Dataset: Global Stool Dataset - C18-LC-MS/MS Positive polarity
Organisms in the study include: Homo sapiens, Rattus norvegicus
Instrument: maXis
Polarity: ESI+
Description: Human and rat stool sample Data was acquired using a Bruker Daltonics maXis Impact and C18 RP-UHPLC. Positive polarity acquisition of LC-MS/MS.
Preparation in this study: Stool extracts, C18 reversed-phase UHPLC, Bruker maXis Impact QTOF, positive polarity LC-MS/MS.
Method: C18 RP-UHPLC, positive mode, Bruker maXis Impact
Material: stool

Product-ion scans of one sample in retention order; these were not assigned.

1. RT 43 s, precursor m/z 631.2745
mz[121.0273] = 31
mz[126.0540] = 40
mz[144.0650] = 27
mz[167.0339] = 48
mz[179.0319] = 23
mz[186.0754] = 44
mz[197.0449] = 44
mz[201.1221] = 40
mz[204.0869] = 33
mz[229.1169] = 55
mz[274.0909] = 100
mz[292.1022] = 29
mz[316.1487] = 23
mz[381.1744] = 24
mz[399.1865] = 44
mz[498.2504] = 25
mz[516.2646] = 27
mz[605.3096] = 40

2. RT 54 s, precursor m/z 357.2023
mz[91.0543] = 5
mz[116.0697] = 18
mz[120.0787] = 4
mz[126.0510] = 5
mz[136.0750] = 19
mz[148.0345] = 4
mz[161.0462] = 4
mz[178.0719] = 100
mz[179.0718] = 7
mz[188.0698] = 4
mz[195.1098] = 4
mz[200.1312] = 4
mz[213.1210] = 5
mz[216.0321] = 8
mz[224.0776] = 54
mz[225.0785] = 7
mz[240.0976] = 4

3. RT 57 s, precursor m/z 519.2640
mz[126.0535] = 23
mz[182.0795] = 20
mz[188.0682] = 35
mz[194.1158] = 33
mz[196.1320] = 20
mz[209.1255] = 33
mz[212.1266] = 22
mz[227.0992] = 26
mz[230.1383] = 100
mz[239.1372] = 25
mz[248.1492] = 40
mz[257.1483] = 26
mz[277.1895] = 28
mz[292.1653] = 32
mz[320.1584] = 56
mz[322.1763] = 25
mz[435.2203] = 25
mz[465.2355] = 25

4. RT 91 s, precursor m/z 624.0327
mz[477.9893] = 6
mz[540.0048] = 16
mz[558.0138] = 5
mz[622.0292] = 100

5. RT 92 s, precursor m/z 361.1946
mz[111.0744] = 18
mz[128.1057] = 21
mz[141.0804] = 26
mz[143.1167] = 17
mz[150.0910] = 28
mz[158.1031] = 21
mz[164.1060] = 16
mz[168.0999] = 22
mz[173.1249] = 18
mz[186.1123] = 44
mz[188.0710] = 19
mz[200.1279] = 100
mz[201.1296] = 26
mz[210.1126] = 18
mz[239.0215] = 20
mz[301.0456] = 19
mz[307.1604] = 25
mz[309.1756] = 18

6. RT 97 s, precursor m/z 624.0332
mz[477.9877] = 6
mz[540.0046] = 14
mz[558.0156] = 5
mz[622.0291] = 100

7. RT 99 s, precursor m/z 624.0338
mz[477.9885] = 5
mz[540.0062] = 14
mz[558.0158] = 5
mz[622.0292] = 100

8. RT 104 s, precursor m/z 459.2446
mz[129.1019] = 23
mz[155.0799] = 19
mz[160.0705] = 18
mz[167.0239] = 17
mz[173.0908] = 24
mz[174.0228] = 18
mz[181.1118] = 24
mz[187.0712] = 18
mz[187.1456] = 17
mz[215.1386] = 34
mz[217.1162] = 100
mz[245.1102] = 26
mz[297.1401] = 23
mz[359.0793] = 16
mz[369.1646] = 17
mz[373.1763] = 18
mz[417.1515] = 17
mz[421.1936] = 19

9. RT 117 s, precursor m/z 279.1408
mz[145.0651] = 14
mz[146.0631] = 22
mz[147.0470] = 18
mz[149.0225] = 100
mz[150.0235] = 19
mz[158.0927] = 24
mz[158.9471] = 13
mz[159.0959] = 16
mz[185.1060] = 13
mz[187.0737] = 14
mz[191.0859] = 18
mz[205.0975] = 24
mz[207.1089] = 19
mz[220.1061] = 13
mz[234.1264] = 33
mz[235.1285] = 19
mz[249.1489] = 20
mz[260.1861] = 13

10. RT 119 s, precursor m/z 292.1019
mz[100.0758] = 13
mz[115.9604] = 8
mz[123.0937] = 8
mz[129.1021] = 17
mz[130.0639] = 10
mz[134.0999] = 9
mz[144.0800] = 100
mz[145.0836] = 30
mz[147.0494] = 8
mz[157.0798] = 13
mz[167.0783] = 9
mz[173.0905] = 9
mz[180.0967] = 8
mz[188.0692] = 8
mz[192.1252] = 8
mz[218.0790] = 11
mz[260.0353] = 9
mz[276.1208] = 8

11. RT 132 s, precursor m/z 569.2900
mz[126.0532] = 13
mz[164.1068] = 51
mz[196.0622] = 12
mz[196.1312] = 27
mz[201.1322] = 10
mz[209.1533] = 11
mz[210.1095] = 19
mz[211.1110] = 12
mz[245.1132] = 11
mz[245.1843] = 27
mz[248.1475] = 13
mz[277.1869] = 20
mz[299.1274] = 11
mz[323.1949] = 100
mz[324.2020] = 33
mz[332.1765] = 10
mz[353.2108] = 20
mz[371.2112] = 20

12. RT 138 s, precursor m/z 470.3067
mz[116.0693] = 35
mz[130.0871] = 16
mz[135.0663] = 16
mz[138.0568] = 16
mz[157.1063] = 16
mz[167.1163] = 14
mz[169.0594] = 15
mz[211.1532] = 19
mz[214.1561] = 14
mz[215.1369] = 16
mz[232.1145] = 15
mz[239.1493] = 100
mz[256.1746] = 21
mz[306.1396] = 13
mz[312.1650] = 15
mz[373.2531] = 25
mz[454.1962] = 19
mz[470.3080] = 66

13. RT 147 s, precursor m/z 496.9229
mz[110.0699] = 95
mz[126.0534] = 35
mz[127.0858] = 61
mz[155.0807] = 100
mz[166.0605] = 49
mz[186.1217] = 38
mz[195.1106] = 53
mz[207.1209] = 31
mz[227.1005] = 54
mz[235.1161] = 53
mz[244.1291] = 69
mz[252.1289] = 33
mz[283.1772] = 46
mz[284.1172] = 33
mz[332.1702] = 39
mz[341.1828] = 36
mz[380.2235] = 71
mz[486.2414] = 37

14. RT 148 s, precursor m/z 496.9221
mz[110.0697] = 60
mz[127.0861] = 71
mz[129.0997] = 38
mz[147.0750] = 29
mz[155.0817] = 100
mz[166.0585] = 26
mz[167.1171] = 28
mz[195.1119] = 28
mz[199.1030] = 25
mz[207.1193] = 27
mz[235.1173] = 39
mz[244.1269] = 74
mz[245.1305] = 29
mz[283.1737] = 31
mz[341.1807] = 35
mz[380.2333] = 28
mz[429.2280] = 24
mz[438.2375] = 26

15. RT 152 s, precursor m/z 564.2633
mz[127.0858] = 9
mz[168.0765] = 7
mz[178.0512] = 8
mz[187.0703] = 9
mz[197.1263] = 11
mz[207.1147] = 7
mz[213.1173] = 8
mz[217.1175] = 100
mz[218.1215] = 11
mz[225.1254] = 7
mz[231.0931] = 7
mz[244.1271] = 8
mz[305.1098] = 14
mz[453.2020] = 11
mz[466.2160] = 7
mz[552.2264] = 29
mz[553.2286] = 15
mz[554.2411] = 7

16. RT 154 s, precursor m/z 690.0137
mz[126.0539] = 100
mz[127.0858] = 55
mz[129.0653] = 25
mz[129.1033] = 32
mz[138.0537] = 59
mz[155.0795] = 98
mz[168.0701] = 34
mz[186.0773] = 35
mz[204.0851] = 61
mz[205.0877] = 24
mz[213.1225] = 30
mz[217.1186] = 34
mz[230.0731] = 38
mz[242.1478] = 32
mz[358.1397] = 30
mz[426.1972] = 31
mz[537.2805] = 27
mz[688.3412] = 26

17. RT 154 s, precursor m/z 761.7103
mz[126.0543] = 76
mz[127.0861] = 21
mz[129.1022] = 21
mz[138.0547] = 54
mz[144.0662] = 25
mz[155.0808] = 28
mz[167.0349] = 22
mz[167.1163] = 31
mz[168.0668] = 25
mz[186.0755] = 23
mz[195.1108] = 26
mz[204.0852] = 100
mz[205.0887] = 24
mz[213.1222] = 21
mz[252.1311] = 22
mz[273.1189] = 29
mz[274.0919] = 46
mz[310.1775] = 22

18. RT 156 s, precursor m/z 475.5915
mz[116.0682] = 26
mz[126.0540] = 36
mz[129.1014] = 100
mz[155.0830] = 36
mz[186.1227] = 64
mz[201.1243] = 38
mz[226.1183] = 48
mz[226.1558] = 31
mz[229.1153] = 35
mz[243.1359] = 24
mz[247.1067] = 47
mz[252.1375] = 33
mz[255.1376] = 32
mz[283.1370] = 56
mz[283.1740] = 56
mz[357.1862] = 40
mz[380.2289] = 45
mz[398.2386] = 30

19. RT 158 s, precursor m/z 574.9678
mz[105.0647] = 44
mz[126.0548] = 45
mz[127.0854] = 31
mz[138.0575] = 22
mz[155.0817] = 100
mz[199.0720] = 30
mz[204.0851] = 26
mz[213.1190] = 26
mz[215.1359] = 29
mz[216.0948] = 43
mz[225.1213] = 23
mz[227.1031] = 29
mz[230.1111] = 49
mz[244.1283] = 76
mz[252.1273] = 23
mz[266.1144] = 54
mz[341.1810] = 40
mz[438.2292] = 26

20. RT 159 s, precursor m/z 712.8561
mz[126.0545] = 100
mz[129.1009] = 48
mz[138.0545] = 50
mz[144.0638] = 19
mz[155.0800] = 29
mz[186.0748] = 22
mz[186.1227] = 23
mz[204.0865] = 75
mz[213.1229] = 64
mz[283.0599] = 17
mz[283.1738] = 31
mz[284.1174] = 19
mz[310.1755] = 17
mz[323.1750] = 29
mz[332.1753] = 34
mz[332.6792] = 21
mz[380.7011] = 25
mz[566.2943] = 23

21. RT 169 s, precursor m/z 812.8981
mz[126.0540] = 100
mz[129.1014] = 26
mz[138.0568] = 45
mz[147.0775] = 26
mz[155.0828] = 28
mz[167.0320] = 37
mz[186.0776] = 42
mz[186.1235] = 28
mz[199.1050] = 31
mz[204.0875] = 90
mz[244.1275] = 39
mz[274.0902] = 69
mz[283.1740] = 39
mz[284.1228] = 41
mz[292.1013] = 39
mz[341.1802] = 35
mz[631.2641] = 31
mz[663.3403] = 29

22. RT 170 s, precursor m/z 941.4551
mz[126.0543] = 35
mz[138.0562] = 22
mz[143.0686] = 15
mz[168.0642] = 26
mz[186.0757] = 22
mz[204.0871] = 81
mz[213.1217] = 14
mz[294.1798] = 24
mz[310.1768] = 14
mz[318.1659] = 16
mz[395.2291] = 30
mz[611.3398] = 100
mz[612.3454] = 27
mz[624.2947] = 20
mz[625.2983] = 16
mz[725.3464] = 67
mz[726.3512] = 18
mz[941.4555] = 63

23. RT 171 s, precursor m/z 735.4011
mz[126.0542] = 24
mz[138.0534] = 22
mz[143.0702] = 16
mz[168.0666] = 15
mz[169.0967] = 21
mz[186.0775] = 12
mz[195.1114] = 13
mz[196.1168] = 13
mz[204.0839] = 22
mz[266.1515] = 26
mz[274.1372] = 12
mz[294.1815] = 16
mz[337.2239] = 16
mz[365.2207] = 22
mz[371.1927] = 100
mz[372.1938] = 22
mz[664.3641] = 10
mz[735.4004] = 26

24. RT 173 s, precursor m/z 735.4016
mz[126.0540] = 15
mz[136.0731] = 6
mz[138.0550] = 13
mz[168.0640] = 11
mz[169.0970] = 9
mz[186.0735] = 8
mz[204.0845] = 12
mz[213.1210] = 6
mz[266.1491] = 17
mz[274.1394] = 12
mz[337.2204] = 12
mz[365.2146] = 11
mz[371.1909] = 100
mz[372.1949] = 17
mz[373.1968] = 8
mz[664.3618] = 10
mz[665.3623] = 7
mz[735.4011] = 17

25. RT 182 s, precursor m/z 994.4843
mz[126.0534] = 11
mz[143.0684] = 6
mz[186.0744] = 7
mz[203.0896] = 7
mz[204.0861] = 14
mz[266.1851] = 7
mz[274.0927] = 12
mz[274.1442] = 8
mz[294.1799] = 18
mz[371.1930] = 100
mz[372.1963] = 23
mz[373.1963] = 8
mz[486.2191] = 16
mz[624.2983] = 19
mz[625.3064] = 9
mz[664.3662] = 36
mz[665.3663] = 8
mz[994.4799] = 23

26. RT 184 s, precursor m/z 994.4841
mz[126.0548] = 8
mz[138.0550] = 7
mz[168.0644] = 7
mz[186.0802] = 7
mz[203.0902] = 6
mz[204.0864] = 9
mz[213.1194] = 7
mz[221.0989] = 7
mz[274.0907] = 11
mz[292.0995] = 9
mz[294.1824] = 18
mz[371.1921] = 100
mz[372.1973] = 12
mz[486.2226] = 6
mz[624.3001] = 12
mz[664.3682] = 29
mz[665.3651] = 8
mz[994.4914] = 15

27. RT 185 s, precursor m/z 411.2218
mz[120.0796] = 57
mz[127.0861] = 20
mz[129.1004] = 43
mz[136.0749] = 100
mz[147.1061] = 21
mz[162.0912] = 24
mz[169.1342] = 37
mz[175.0964] = 30
mz[175.1230] = 29
mz[184.1021] = 22
mz[187.1080] = 47
mz[191.0806] = 34
mz[197.0933] = 25
mz[197.1250] = 21
mz[244.1662] = 29
mz[251.1051] = 29
mz[301.1148] = 21
mz[324.1889] = 27

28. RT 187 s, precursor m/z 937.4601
mz[126.0536] = 5
mz[138.0541] = 8
mz[204.0864] = 11
mz[212.1402] = 12
mz[217.1165] = 13
mz[274.0927] = 5
mz[294.1817] = 27
mz[295.1841] = 5
mz[314.1704] = 100
mz[315.1738] = 17
mz[331.1203] = 6
mz[383.1470] = 5
mz[409.2028] = 7
mz[607.3453] = 35
mz[608.3471] = 15
mz[624.2978] = 23
mz[625.2995] = 9
mz[937.4617] = 13

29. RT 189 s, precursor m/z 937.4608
mz[126.0546] = 12
mz[138.0545] = 12
mz[186.0766] = 12
mz[195.1112] = 9
mz[204.0867] = 19
mz[212.1378] = 9
mz[217.1152] = 8
mz[266.1850] = 11
mz[274.0952] = 8
mz[294.1794] = 30
mz[314.1721] = 100
mz[315.1755] = 15
mz[607.3435] = 46
mz[608.3469] = 17
mz[624.2975] = 26
mz[625.2979] = 14
mz[721.3503] = 7
mz[937.4655] = 15

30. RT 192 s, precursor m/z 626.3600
mz[158.0921] = 13
mz[175.1174] = 22
mz[183.1109] = 14
mz[187.1057] = 11
mz[203.1009] = 11
mz[244.1646] = 15
mz[245.1108] = 12
mz[256.1646] = 14
mz[300.1553] = 14
mz[313.1539] = 13
mz[323.2012] = 27
mz[340.1763] = 12
mz[381.2244] = 13
mz[397.2050] = 29
mz[541.0013] = 25
mz[623.0302] = 100
mz[624.0322] = 50
mz[626.3599] = 81

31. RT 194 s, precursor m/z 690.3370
mz[116.0695] = 14
mz[126.0546] = 7
mz[144.0634] = 4
mz[186.0755] = 6
mz[213.1229] = 100
mz[214.1240] = 15
mz[215.1308] = 4
mz[283.0587] = 7
mz[283.1143] = 5
mz[301.1204] = 12
mz[311.1062] = 7
mz[329.1154] = 16
mz[347.1270] = 12
mz[373.1667] = 4
mz[424.1873] = 5
mz[479.2178] = 5
mz[687.3501] = 5
mz[688.3162] = 6

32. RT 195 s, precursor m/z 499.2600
mz[129.1012] = 46
mz[136.0787] = 38
mz[155.0800] = 37
mz[171.1108] = 29
mz[187.1070] = 63
mz[187.1426] = 64
mz[188.1112] = 29
mz[199.1059] = 30
mz[202.0835] = 29
mz[215.1386] = 100
mz[216.0967] = 28
mz[231.1037] = 37
mz[251.1872] = 36
mz[254.1247] = 35
mz[256.1328] = 31
mz[307.1777] = 46
mz[351.1996] = 34
mz[379.1968] = 31

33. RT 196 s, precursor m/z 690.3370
mz[116.0701] = 5
mz[186.0755] = 6
mz[211.1427] = 5
mz[213.1230] = 100
mz[214.1269] = 14
mz[248.0968] = 4
mz[301.1195] = 7
mz[311.1035] = 8
mz[326.2058] = 6
mz[329.1153] = 15
mz[347.1281] = 7
mz[424.1895] = 5

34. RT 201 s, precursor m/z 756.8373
mz[126.0558] = 27
mz[138.0542] = 14
mz[143.1163] = 18
mz[144.0648] = 17
mz[167.0337] = 28
mz[168.0668] = 14
mz[171.1106] = 18
mz[179.0348] = 16
mz[185.0907] = 30
mz[186.0752] = 43
mz[204.0866] = 80
mz[274.0917] = 100
mz[292.1025] = 17
mz[324.1526] = 14
mz[411.1884] = 17
mz[495.1814] = 14
mz[524.2736] = 17
mz[672.3564] = 18

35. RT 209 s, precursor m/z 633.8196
mz[110.0705] = 13
mz[136.0791] = 7
mz[159.0756] = 24
mz[183.1500] = 14
mz[187.0703] = 20
mz[187.1071] = 100
mz[188.1100] = 9
mz[201.1254] = 6
mz[211.1460] = 7
mz[235.1158] = 7
mz[288.1577] = 9
mz[300.1525] = 12
mz[355.1723] = 8
mz[371.1940] = 11
mz[383.1667] = 9
mz[384.1769] = 7
mz[456.2175] = 6
mz[585.3188] = 7

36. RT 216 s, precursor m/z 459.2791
mz[116.0716] = 16
mz[129.1004] = 26
mz[130.0668] = 15
mz[133.0854] = 100
mz[134.0877] = 20
mz[135.1026] = 17
mz[159.0900] = 30
mz[162.0886] = 16
mz[177.1120] = 46
mz[183.1142] = 19
mz[201.1228] = 43
mz[215.1368] = 19
mz[217.0948] = 15
mz[221.1322] = 17
mz[229.1167] = 24
mz[243.1298] = 15
mz[331.0801] = 52
mz[369.1479] = 17

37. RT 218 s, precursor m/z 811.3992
mz[126.0537] = 24
mz[138.0546] = 12
mz[144.0651] = 19
mz[167.0326] = 25
mz[179.0324] = 11
mz[186.0753] = 35
mz[197.0434] = 17
mz[204.0857] = 51
mz[205.0904] = 10
mz[215.1369] = 25
mz[256.0823] = 10
mz[274.0918] = 100
mz[275.0935] = 15
mz[292.1022] = 34
mz[308.1959] = 10
mz[366.1382] = 9
mz[751.4343] = 20
mz[752.4363] = 12

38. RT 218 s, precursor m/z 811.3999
mz[121.0275] = 8
mz[126.0548] = 23
mz[138.0541] = 17
mz[144.0645] = 16
mz[167.0330] = 23
mz[168.0647] = 9
mz[179.0323] = 9
mz[186.0754] = 33
mz[197.0438] = 19
mz[204.0863] = 43
mz[215.0553] = 8
mz[215.1376] = 26
mz[256.0796] = 12
mz[274.0912] = 100
mz[275.0944] = 13
mz[292.1015] = 25
mz[751.4317] = 20
mz[752.4362] = 9

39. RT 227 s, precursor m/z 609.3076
mz[120.0805] = 5
mz[129.1019] = 6
mz[136.0767] = 6
mz[144.0666] = 5
mz[164.0695] = 7
mz[167.1205] = 5
mz[182.0806] = 6
mz[197.1281] = 9
mz[199.1090] = 6
mz[212.1003] = 4
mz[213.1234] = 7
mz[213.1512] = 5
mz[244.1322] = 5
mz[249.1170] = 5
mz[278.1562] = 4
mz[296.1958] = 15
mz[414.2372] = 5
mz[609.3081] = 100

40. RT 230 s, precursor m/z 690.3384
mz[126.0551] = 8
mz[203.1061] = 7
mz[204.0864] = 7
mz[213.1230] = 100
mz[214.1251] = 14
mz[215.1332] = 6
mz[274.0928] = 9
mz[292.1019] = 7
mz[301.1237] = 8
mz[311.1054] = 12
mz[319.1313] = 6
mz[326.2043] = 6
mz[329.1136] = 7
mz[347.1282] = 7
mz[355.1643] = 6
mz[420.2242] = 6
mz[424.1866] = 6
mz[442.1960] = 8

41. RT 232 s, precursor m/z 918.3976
mz[126.0547] = 9
mz[138.0525] = 14
mz[144.0620] = 10
mz[167.0328] = 13
mz[186.0750] = 11
mz[197.0429] = 13
mz[204.0871] = 21
mz[215.0555] = 11
mz[274.0920] = 100
mz[275.0967] = 10
mz[292.1029] = 44
mz[344.1789] = 14
mz[426.2322] = 9
mz[486.2188] = 27
mz[545.2910] = 17
mz[655.3617] = 11
mz[888.4697] = 24
mz[889.4705] = 14

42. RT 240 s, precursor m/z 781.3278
mz[121.0285] = 18
mz[126.0548] = 35
mz[167.0328] = 21
mz[168.0650] = 18
mz[179.0353] = 23
mz[186.0749] = 50
mz[196.0597] = 18
mz[197.0460] = 26
mz[204.0864] = 55
mz[215.0553] = 36
mz[217.1175] = 40
mz[274.0912] = 100
mz[292.1025] = 65
mz[296.1226] = 29
mz[314.1342] = 65
mz[427.2166] = 29
mz[689.3116] = 45
mz[690.3110] = 27

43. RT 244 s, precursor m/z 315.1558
mz[126.0458] = 32
mz[134.0956] = 27
mz[136.0753] = 29
mz[145.0152] = 94
mz[161.0644] = 30
mz[163.0271] = 32
mz[174.0721] = 47
mz[189.0418] = 95
mz[207.0540] = 49
mz[218.1021] = 26
mz[227.1009] = 28
mz[233.0678] = 100
mz[249.1138] = 27
mz[251.0787] = 63
mz[277.0907] = 66
mz[293.1409] = 61
mz[298.1128] = 28
mz[315.1587] = 78

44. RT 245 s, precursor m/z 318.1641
mz[119.0484] = 64
mz[120.0833] = 70
mz[128.0066] = 56
mz[129.0703] = 61
mz[147.0878] = 66
mz[160.0886] = 78
mz[161.1145] = 65
mz[172.0419] = 67
mz[174.0737] = 100
mz[180.0805] = 93
mz[186.0887] = 51
mz[213.1025] = 57
mz[214.1019] = 65
mz[231.1130] = 54
mz[242.1134] = 57
mz[258.1165] = 70
mz[301.1504] = 48
mz[316.1619] = 61

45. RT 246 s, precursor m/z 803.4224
mz[116.0696] = 6
mz[138.0560] = 9
mz[156.0743] = 6
mz[166.0797] = 6
mz[168.0676] = 6
mz[186.0748] = 6
mz[204.0844] = 8
mz[215.1357] = 7
mz[217.1192] = 9
mz[289.1541] = 6
mz[314.1396] = 6
mz[316.1027] = 12
mz[326.1588] = 6
mz[366.1370] = 7
mz[414.2424] = 6
mz[443.1690] = 6
mz[801.2890] = 7
mz[803.4232] = 100

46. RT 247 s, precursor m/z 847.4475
mz[126.0563] = 4
mz[133.0883] = 4
mz[136.0759] = 4
mz[138.0542] = 3
mz[144.0617] = 3
mz[173.0897] = 4
mz[204.0846] = 6
mz[215.1366] = 3
mz[229.1504] = 3
mz[243.1273] = 3
mz[261.1273] = 2
mz[262.1293] = 3
mz[274.0894] = 3
mz[338.1484] = 2
mz[369.2164] = 3
mz[514.2825] = 4
mz[617.3373] = 3
mz[847.4488] = 100

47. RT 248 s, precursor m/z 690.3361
mz[99.0438] = 11
mz[111.0440] = 15
mz[125.0584] = 10
mz[133.0855] = 73
mz[155.0699] = 41
mz[173.0804] = 14
mz[175.0958] = 11
mz[177.1104] = 47
mz[199.0951] = 13
mz[213.1228] = 100
mz[214.1257] = 10
mz[243.1207] = 14
mz[261.1327] = 10
mz[305.1580] = 14
mz[329.1166] = 13
mz[424.1874] = 14
mz[675.3777] = 51
mz[676.3771] = 17

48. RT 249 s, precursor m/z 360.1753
mz[99.0438] = 64
mz[110.0724] = 41
mz[120.0812] = 38
mz[130.0833] = 38
mz[147.0446] = 59
mz[152.0592] = 35
mz[161.0644] = 44
mz[163.0275] = 52
mz[189.0443] = 62
mz[199.1792] = 81
mz[228.0743] = 36
mz[261.1284] = 40
mz[303.1384] = 53
mz[331.1687] = 54
mz[357.1640] = 39
mz[357.6649] = 56
mz[358.1637] = 47
mz[360.1752] = 100

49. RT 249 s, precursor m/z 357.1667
mz[139.0517] = 23
mz[145.0166] = 35
mz[160.0555] = 18
mz[161.0620] = 26
mz[163.0253] = 28
mz[183.0768] = 21
mz[189.0437] = 14
mz[199.1786] = 15
mz[207.0541] = 30
mz[233.0684] = 33
mz[251.0792] = 23
mz[260.1067] = 22
mz[277.0958] = 14
mz[321.1203] = 18
mz[335.1538] = 37
mz[335.6541] = 17
mz[347.1653] = 17
mz[357.1656] = 100

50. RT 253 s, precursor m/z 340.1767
mz[96.0798] = 30
mz[123.0980] = 40
mz[136.0741] = 44
mz[144.0778] = 33
mz[164.0686] = 42
mz[165.0722] = 100
mz[166.1131] = 31
mz[180.1015] = 49
mz[189.0494] = 43
mz[198.0896] = 47
mz[220.0617] = 31
mz[225.1418] = 41
mz[240.0631] = 34
mz[251.0821] = 30
mz[278.1014] = 29
mz[301.0967] = 31
mz[337.6694] = 37
mz[338.2116] = 35

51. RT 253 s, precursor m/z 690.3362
mz[116.0697] = 5
mz[133.0852] = 8
mz[155.0684] = 4
mz[177.1103] = 6
mz[213.1227] = 100
mz[214.1263] = 11
mz[283.1125] = 4
mz[301.1196] = 7
mz[311.1064] = 8
mz[329.1152] = 16
mz[347.1273] = 10
mz[394.1783] = 5
mz[424.1872] = 6
mz[442.1974] = 5
mz[460.2057] = 5
mz[675.3839] = 6

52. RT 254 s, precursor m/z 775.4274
mz[116.0721] = 2
mz[138.0534] = 3
mz[175.0381] = 5
mz[204.0908] = 3
mz[207.0639] = 13
mz[208.0677] = 3
mz[252.1026] = 2
mz[274.0906] = 3
mz[300.1569] = 4
mz[361.1801] = 3
mz[385.0905] = 2
mz[392.0792] = 3
mz[458.2476] = 3
mz[507.2555] = 4
mz[528.2601] = 3
mz[773.3488] = 2
mz[773.3990] = 4
mz[775.4285] = 100

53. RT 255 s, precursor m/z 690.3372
mz[213.1226] = 100
mz[214.1256] = 12
mz[248.0935] = 5
mz[283.1108] = 4
mz[301.1213] = 4
mz[311.1046] = 5
mz[329.1151] = 15
mz[347.1264] = 7
mz[424.1887] = 8
mz[442.2003] = 7

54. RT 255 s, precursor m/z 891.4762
mz[138.0538] = 1
mz[204.0854] = 3
mz[213.1206] = 2
mz[217.1152] = 2
mz[225.1245] = 2
mz[227.0996] = 2
mz[229.1133] = 2
mz[229.1533] = 2
mz[274.0946] = 2
mz[292.0981] = 1
mz[312.1797] = 2
mz[408.1801] = 2
mz[457.2709] = 2
mz[613.1969] = 2
mz[658.3069] = 1
mz[712.2565] = 2
mz[889.2537] = 1
mz[891.4761] = 100

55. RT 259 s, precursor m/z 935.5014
mz[133.0848] = 2
mz[134.0902] = 1
mz[144.0613] = 1
mz[156.0695] = 1
mz[204.0891] = 1
mz[207.0688] = 1
mz[217.1143] = 1
mz[274.0929] = 1
mz[279.1314] = 1
mz[315.1131] = 1
mz[318.1251] = 1
mz[329.1420] = 1
mz[375.1978] = 1
mz[684.2937] = 1
mz[916.5364] = 1
mz[932.3963] = 1
mz[933.1164] = 1
mz[935.5033] = 100

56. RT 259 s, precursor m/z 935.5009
mz[126.0546] = 1
mz[153.0517] = 1
mz[167.0368] = 1
mz[186.0762] = 1
mz[204.0847] = 1
mz[217.1186] = 1
mz[243.1205] = 1
mz[270.1271] = 1
mz[292.1054] = 1
mz[316.0988] = 1
mz[318.1640] = 1
mz[328.1798] = 1
mz[331.1694] = 1
mz[434.7084] = 1
mz[582.3057] = 1
mz[685.2764] = 1
mz[914.5280] = 1
mz[935.5021] = 100

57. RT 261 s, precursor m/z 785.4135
mz[116.0713] = 1
mz[120.0779] = 1
mz[133.0846] = 1
mz[177.1122] = 1
mz[204.0890] = 1
mz[221.1356] = 1
mz[229.1520] = 1
mz[244.1271] = 1
mz[274.0936] = 1
mz[286.1379] = 1
mz[520.2121] = 1
mz[766.4310] = 1
mz[785.4142] = 100

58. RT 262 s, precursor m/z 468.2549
mz[111.0459] = 53
mz[120.0797] = 52
mz[126.1291] = 30
mz[129.1013] = 38
mz[133.0863] = 58
mz[136.0735] = 39
mz[156.0721] = 39
mz[205.1028] = 40
mz[217.1058] = 66
mz[255.1438] = 32
mz[261.1297] = 100
mz[305.1577] = 60
mz[346.1541] = 35
mz[349.1794] = 87
mz[393.2047] = 71
mz[415.1944] = 50
mz[415.2417] = 31
mz[437.2361] = 39

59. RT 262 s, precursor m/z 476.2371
mz[116.0700] = 14
mz[133.0857] = 10
mz[136.0770] = 11
mz[145.0159] = 11
mz[152.0544] = 8
mz[155.0689] = 10
mz[173.0742] = 9
mz[189.0410] = 8
mz[233.0682] = 13
mz[261.1295] = 12
mz[277.0929] = 13
mz[291.1154] = 10
mz[305.1576] = 9
mz[349.1832] = 10
mz[393.2060] = 10
mz[433.2052] = 10
mz[454.2250] = 15
mz[476.2376] = 100

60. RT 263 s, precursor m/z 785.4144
mz[133.0863] = 1
mz[177.1105] = 1
mz[213.1224] = 1
mz[785.4144] = 100

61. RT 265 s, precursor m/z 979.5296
mz[126.0519] = 1
mz[133.0853] = 2
mz[138.0542] = 1
mz[199.0954] = 1
mz[201.1164] = 1
mz[243.1225] = 1
mz[274.0891] = 1
mz[287.0519] = 1
mz[287.1508] = 1
mz[303.1677] = 1
mz[331.1737] = 1
mz[433.1930] = 1
mz[483.2409] = 1
mz[958.5493] = 1
mz[976.4946] = 1
mz[976.5767] = 1
mz[977.5986] = 1
mz[979.5298] = 100

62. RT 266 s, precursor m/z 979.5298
mz[131.0701] = 1
mz[133.0856] = 2
mz[137.0607] = 1
mz[138.0575] = 1
mz[175.0955] = 1
mz[177.1110] = 1
mz[207.0635] = 1
mz[243.1239] = 1
mz[244.1215] = 1
mz[274.0915] = 1
mz[279.1341] = 1
mz[287.0520] = 1
mz[287.1473] = 2
mz[331.1714] = 1
mz[371.1921] = 1
mz[376.2072] = 1
mz[959.5497] = 1
mz[979.5288] = 100

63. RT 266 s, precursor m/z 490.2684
mz[111.0449] = 26
mz[133.0842] = 25
mz[137.0579] = 35
mz[155.0691] = 24
mz[156.0728] = 27
mz[201.1239] = 22
mz[215.1410] = 19
mz[217.1035] = 60
mz[261.1295] = 100
mz[262.1295] = 23
mz[305.1571] = 53
mz[349.1819] = 82
mz[375.1995] = 19
mz[393.2103] = 53
mz[394.2094] = 27
mz[415.1956] = 28
mz[437.2369] = 53
mz[438.2387] = 18

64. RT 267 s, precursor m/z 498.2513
mz[133.0858] = 7
mz[145.0152] = 5
mz[173.0786] = 7
mz[180.1015] = 6
mz[189.0426] = 6
mz[217.1043] = 6
mz[233.0693] = 6
mz[251.0788] = 9
mz[261.1288] = 8
mz[277.0967] = 9
mz[305.1552] = 9
mz[349.1837] = 9
mz[393.2115] = 9
mz[437.2368] = 6
mz[454.2308] = 6
mz[476.2391] = 12
mz[476.7362] = 8
mz[498.2510] = 100

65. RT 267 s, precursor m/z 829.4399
mz[133.0851] = 1
mz[138.0522] = 1
mz[155.0706] = 1
mz[177.1129] = 1
mz[213.1243] = 1
mz[243.1231] = 1
mz[287.0993] = 1
mz[809.4553] = 1
mz[829.4401] = 100

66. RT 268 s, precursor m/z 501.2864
mz[111.0439] = 39
mz[133.0854] = 100
mz[137.0593] = 29
mz[155.0699] = 71
mz[177.1101] = 49
mz[195.1214] = 24
mz[199.0954] = 36
mz[233.0690] = 26
mz[243.1220] = 43
mz[261.1283] = 24
mz[277.0977] = 30
mz[287.1466] = 33
mz[331.1769] = 20
mz[393.2108] = 21
mz[476.2389] = 27
mz[498.2529] = 81
mz[498.7505] = 65
mz[499.2513] = 38

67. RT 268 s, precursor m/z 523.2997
mz[111.0433] = 16
mz[133.0856] = 42
mz[137.0610] = 9
mz[155.0683] = 20
mz[177.1108] = 19
mz[217.1039] = 12
mz[261.1309] = 11
mz[277.0982] = 11
mz[305.1593] = 12
mz[349.1832] = 18
mz[393.2080] = 11
mz[476.2357] = 10
mz[498.2491] = 14
mz[498.7503] = 14
mz[520.2637] = 100
mz[520.7646] = 99
mz[521.2649] = 48
mz[521.7660] = 10

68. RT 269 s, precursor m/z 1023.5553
mz[133.0849] = 2
mz[134.0918] = 1
mz[144.0649] = 1
mz[175.0971] = 1
mz[177.1107] = 2
mz[204.0854] = 1
mz[209.0800] = 1
mz[243.1224] = 1
mz[244.1283] = 1
mz[274.0909] = 1
mz[276.1526] = 1
mz[287.1454] = 2
mz[331.1736] = 1
mz[1002.5746] = 1
mz[1003.5726] = 1
mz[1004.5612] = 1
mz[1019.6061] = 1
mz[1023.5551] = 100

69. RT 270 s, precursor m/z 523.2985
mz[111.0437] = 15
mz[133.0841] = 26
mz[155.0700] = 14
mz[173.0757] = 10
mz[177.1114] = 10
mz[199.0961] = 9
mz[217.1037] = 11
mz[233.0677] = 16
mz[243.1214] = 10
mz[261.1288] = 11
mz[305.1567] = 9
mz[393.2080] = 10
mz[498.2479] = 16
mz[498.7481] = 11
mz[520.2620] = 83
mz[520.7650] = 100
mz[521.2637] = 36
mz[521.7662] = 13

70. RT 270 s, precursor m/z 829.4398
mz[99.0464] = 2
mz[116.0697] = 3
mz[133.0852] = 2
mz[136.0709] = 2
mz[141.0710] = 2
mz[171.1110] = 2
mz[179.0326] = 2
mz[180.0984] = 2
mz[181.1001] = 2
mz[204.0849] = 4
mz[213.1221] = 2
mz[245.0714] = 2
mz[255.1386] = 2
mz[303.1715] = 2
mz[574.2516] = 2
mz[665.3784] = 2
mz[727.3058] = 2
mz[829.4384] = 100

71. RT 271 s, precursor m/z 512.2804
mz[111.0451] = 25
mz[133.0847] = 73
mz[155.0698] = 38
mz[171.1103] = 24
mz[173.0786] = 42
mz[177.1093] = 41
mz[195.1227] = 30
mz[199.0939] = 25
mz[217.1037] = 66
mz[229.1498] = 29
mz[243.1217] = 31
mz[261.1294] = 89
mz[305.1560] = 80
mz[349.1810] = 100
mz[393.2089] = 79
mz[437.2363] = 64
mz[459.2199] = 24
mz[481.2612] = 38

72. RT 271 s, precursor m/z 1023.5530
mz[111.0432] = 1
mz[126.0539] = 1
mz[127.0773] = 1
mz[131.0712] = 1
mz[133.0855] = 2
mz[137.0592] = 1
mz[138.0536] = 1
mz[155.0705] = 1
mz[177.1106] = 2
mz[204.0848] = 1
mz[243.1205] = 1
mz[274.0918] = 1
mz[288.1532] = 1
mz[292.1042] = 1
mz[331.1730] = 1
mz[332.1718] = 1
mz[1020.6047] = 1
mz[1023.5547] = 100

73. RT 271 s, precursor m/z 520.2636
mz[111.0424] = 5
mz[133.0857] = 10
mz[137.0605] = 3
mz[155.0679] = 4
mz[173.0793] = 4
mz[177.1141] = 4
mz[188.0677] = 3
mz[189.0420] = 4
mz[217.1025] = 6
mz[233.0688] = 7
mz[261.1326] = 4
mz[277.0966] = 6
mz[305.1578] = 6
mz[349.1804] = 8
mz[393.2103] = 7
mz[498.2509] = 9
mz[498.7505] = 6
mz[520.2640] = 100

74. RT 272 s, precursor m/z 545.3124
mz[111.0437] = 21
mz[113.0616] = 10
mz[133.0855] = 56
mz[155.0690] = 24
mz[177.1117] = 20
mz[195.1215] = 15
mz[243.1218] = 20
mz[305.1557] = 11
mz[331.1712] = 12
mz[349.1840] = 18
mz[375.1988] = 13
mz[393.2078] = 13
mz[520.2642] = 12
mz[520.7615] = 15
mz[542.2750] = 91
mz[542.7761] = 100
mz[543.2761] = 37
mz[543.7812] = 24
